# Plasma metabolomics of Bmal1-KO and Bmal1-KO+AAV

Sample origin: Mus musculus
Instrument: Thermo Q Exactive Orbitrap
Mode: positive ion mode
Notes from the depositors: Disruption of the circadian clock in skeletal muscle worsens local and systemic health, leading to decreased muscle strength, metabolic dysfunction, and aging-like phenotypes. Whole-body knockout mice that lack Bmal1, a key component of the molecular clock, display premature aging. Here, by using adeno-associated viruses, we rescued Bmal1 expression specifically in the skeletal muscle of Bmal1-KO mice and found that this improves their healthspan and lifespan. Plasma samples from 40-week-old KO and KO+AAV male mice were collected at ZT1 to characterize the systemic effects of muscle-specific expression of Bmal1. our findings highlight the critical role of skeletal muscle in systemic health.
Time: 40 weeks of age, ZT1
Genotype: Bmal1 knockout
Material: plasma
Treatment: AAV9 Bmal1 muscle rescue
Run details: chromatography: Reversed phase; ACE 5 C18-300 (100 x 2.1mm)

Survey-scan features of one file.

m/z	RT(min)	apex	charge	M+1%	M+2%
141.958	0.95	3.5e5	-	-	-
130.966	0.95	1.4e5	-	-	-
173.051	0.95	1.4e5	-	-	-
176.040	0.95	1.3e5	-	-	-
435.091	0.95	1.2e5	-	-	-
372.101	0.95	1.0e5	-	-	-
386.059	0.95	1.0e5	-	-	-
158.002	0.95	9.9e4	-	-	-
499.101	0.95	6.4e5	-	-	-
515.075	0.95	5.7e5	1	16	-
241.079	0.95	5.3e5	-	-	-
114.066	0.95	3.8e5	-	-	-
509.065	0.95	2.1e5	-	-	-
183.101	0.95	1.5e5	-	-	-
115.112	0.95	1.3e5	-	-	-
332.144	0.95	1.2e5	-	-	-
737.156	0.95	1.0e5	-	-	-
493.093	0.95	9.8e5	1	19	-
252.173	0.95	3.9e5	-	-	-
72.056	0.95	2.5e5	-	-	-
172.030	0.95	1.9e5	-	-	-
157.084	0.95	1.6e5	-	-	-
87.079	0.95	1.4e5	-	-	-
253.042	0.95	1.4e5	-	-	-
157.077	0.95	1.4e5	-	-	-
148.096	0.96	9.1e5	-	-	-
136.048	0.96	5.5e5	-	-	-
339.037	0.96	2.2e5	-	-	-
342.095	0.96	1.9e5	-	-	-
139.531	0.96	1.8e5	-	-	-
392.114	0.96	1.4e5	-	-	-
266.164	0.96	8.2e5	-	-	-
555.110	0.96	3.7e5	-	-	-
370.132	0.96	3.6e5	-	-	-
353.034	0.96	3.4e5	-	-	-
93.074	0.96	3.0e5	-	-	-
175.071	0.96	2.3e5	-	-	-
200.075	0.96	2.2e5	-	-	-
147.112	0.96	2.0e5	-	-	-
119.016	0.96	6.7e5	-	-	-
136.093	0.96	2.6e5	-	-	-
584.062	0.96	2.5e5	-	-	-
215.066	0.96	8.0e5	-	-	-
205.118	0.96	7.0e5	-	-	-
749.202	0.96	4.2e5	1	43	-
348.149	0.96	2.5e5	-	-	-
87.079	0.96	2.4e5	-	-	-
571.084	0.96	2.0e5	-	-	-
160.079	0.96	1.1e5	-	-	-
84.081	0.97	5.5e5	-	-	-
157.060	0.97	5.4e5	-	-	-
115.050	0.97	4.6e5	-	-	-
83.061	0.97	3.3e5	-	-	-
115.076	0.97	3.2e5	-	-	-
534.133	0.97	2.4e5	-	-	-
210.164	0.97	2.1e5	-	-	-
187.107	0.97	1.9e5	-	-	-
562.083	0.97	8.3e5	1	26	-
72.056	0.97	3.4e5	-	-	-
553.134	0.97	2.7e5	-	-	-
447.134	0.97	2.4e5	-	-	-
778.155	0.97	2.4e5	-	-	-
547.118	0.97	1.2e5	-	-	-
117.091	0.97	2.2e5	-	-	-
825.216	0.98	2.8e5	-	-	-
216.748	0.98	2.5e5	-	-	-
217.411	0.98	9.9e4	-	-	-
292.148	0.98	3.6e5	-	-	-
129.091	0.98	2.6e5	-	-	-
262.138	0.98	2.2e5	-	-	-
245.136	0.98	5.8e5	-	-	-
424.166	0.98	4.3e5	-	-	-
99.531	0.98	1.0e5	-	-	-
190.118	0.99	9.7e5	-	-	-
330.139	0.99	7.2e5	-	-	-
240.049	0.99	3.7e5	-	-	-
86.060	0.99	2.0e5	-	-	-
117.085	0.99	6.8e5	-	-	-
88.039	0.99	5.4e5	-	-	-
645.123	0.99	2.9e5	-	-	-
110.009	0.99	2.1e5	-	-	-
192.106	0.99	1.9e5	-	-	-
269.125	0.99	6.8e5	-	-	-
115.063	0.99	4.9e5	-	-	-
231.145	0.99	3.3e5	-	-	-
629.150	1.00	4.0e5	1	25	-
248.096	1.00	3.2e5	-	-	-
638.097	1.00	2.7e5	-	-	-
406.154	1.00	2.6e5	-	-	-
279.119	1.00	2.5e5	-	-	-
152.070	1.00	2.4e5	-	-	-
287.106	1.00	2.3e5	-	-	-
246.181	1.00	1.8e5	-	-	-
130.086	1.00	8.9e5	-	-	-
609.145	1.00	3.1e5	-	-	-
901.232	1.00	2.6e5	1	30	-
317.083	1.00	9.3e5	-	-	-
221.153	1.00	3.2e5	-	-	-
930.184	1.00	2.4e5	-	-	-
201.087	1.00	1.3e5	-	-	-
337.059	1.01	5.5e5	-	-	-
143.106	1.01	2.7e5	-	-	-
153.127	1.01	2.4e5	-	-	-
86.060	1.01	2.3e5	-	-	-
237.097	1.01	3.4e5	-	-	-
299.158	1.01	2.2e5	-	-	-
357.007	1.02	3.0e5	-	-	-
359.006	1.02	2.5e5	-	-	-
279.191	1.02	2.2e5	-	-	-
359.043	1.02	1.7e5	-	-	-
103.039	1.02	8.3e5	-	-	-
355.012	1.02	5.7e5	-	-	-
161.063	1.02	5.5e5	-	-	-
647.098	1.02	2.2e5	-	-	-
187.107	1.02	2.1e5	-	-	-
623.133	1.02	2.1e5	-	-	-
921.237	1.02	1.7e5	-	-	-
649.095	1.02	1.6e5	-	-	-
178.009	1.02	1.5e5	-	-	-
256.092	1.02	1.4e5	-	-	-
163.110	1.03	6.3e5	-	-	-
116.107	1.03	4.1e5	-	-	-
184.094	1.03	1.3e5	-	-	-
293.965	1.03	1.3e5	-	-	-
102.091	1.03	1.3e5	-	-	-
166.026	1.03	2.5e5	-	-	-
88.039	1.03	4.7e5	-	-	-
195.074	1.03	1.9e5	-	-	-
297.107	1.03	1.2e5	-	-	-
334.052	1.04	1.4e5	-	-	-
273.047	1.04	1.1e5	-	-	-
168.032	1.04	1.9e5	-	-	-
349.015	1.04	1.3e5	-	-	-
85.029	1.05	4.1e5	-	-	-
176.055	1.05	2.8e5	-	-	-
112.076	1.05	2.5e5	-	-	-
70.065	1.05	2.0e5	-	-	-
201.122	1.05	1.3e5	-	-	-
211.068	1.05	1.2e5	-	-	-
156.026	1.05	1.2e5	-	-	-
131.081	1.05	8.2e5	-	-	-
118.050	1.05	2.6e5	-	-	-
129.091	1.05	2.6e5	-	-	-
153.091	1.05	1.9e5	-	-	-
75.045	1.05	1.8e5	-	-	-
169.122	1.05	1.6e5	-	-	-
155.143	1.05	1.2e5	-	-	-
137.032	1.05	1.2e5	-	-	-
147.065	1.05	1.1e5	-	-	-
121.101	1.05	1.1e5	-	-	-
111.055	1.05	1.0e5	-	-	-
145.122	1.06	2.0e5	-	-	-
256.057	1.06	1.3e5	-	-	-
115.039	1.06	1.0e5	-	-	-
207.174	1.06	1.0e5	-	-	-
76.040	1.06	2.6e5	-	-	-
115.050	1.06	2.2e5	-	-	-
231.098	1.06	2.1e5	-	-	-
191.018	1.06	1.2e5	-	-	-
639.103	1.06	1.1e5	-	-	-
292.960	1.06	7.0e5	1	14	-
104.034	1.06	3.9e5	-	-	-
126.016	1.06	3.5e5	-	-	-
203.102	1.06	2.3e5	-	-	-
72.081	1.06	1.6e5	-	-	-
153.054	1.06	1.3e5	-	-	-
86.024	1.06	1.1e5	-	-	-
254.076	1.07	9.2e5	-	-	-
244.128	1.07	2.0e5	-	-	-
159.051	1.07	1.4e5	-	-	-
148.003	1.07	1.2e5	-	-	-
100.076	1.07	1.3e5	-	-	-
242.114	1.07	1.3e5	-	-	-
70.013	1.07	1.2e5	-	-	-
175.511	1.07	1.1e5	-	-	-
158.037	1.07	1.0e5	-	-	-
350.015	1.07	3.8e5	-	-	-
235.168	1.07	1.3e5	-	-	-
171.063	1.07	1.0e5	-	-	-
173.128	1.08	8.5e5	1	8	-
132.102	1.08	8.4e5	-	-	-
192.032	1.08	6.5e5	1	6	-
147.112	1.08	3.4e5	-	-	-
129.066	1.08	2.9e5	-	-	-
146.081	1.08	2.4e5	-	-	-
125.060	1.08	1.3e5	-	-	-
165.090	1.08	1.1e5	-	-	-
167.106	1.08	1.1e5	-	-	-
90.055	1.08	4.3e5	-	-	-
347.015	1.08	2.3e5	-	-	-
183.080	1.08	1.0e5	-	-	-
171.137	1.08	1.2e5	-	-	-
215.150	1.09	4.3e5	-	-	-
372.101	1.09	1.3e5	-	-	-
146.027	1.09	1.3e5	-	-	-
220.180	1.09	1.1e5	-	-	-
176.091	1.09	4.4e5	-	-	-
205.118	1.09	5.5e5	-	-	-
249.155	1.09	2.8e5	-	-	-
233.956	1.09	1.3e5	-	-	-
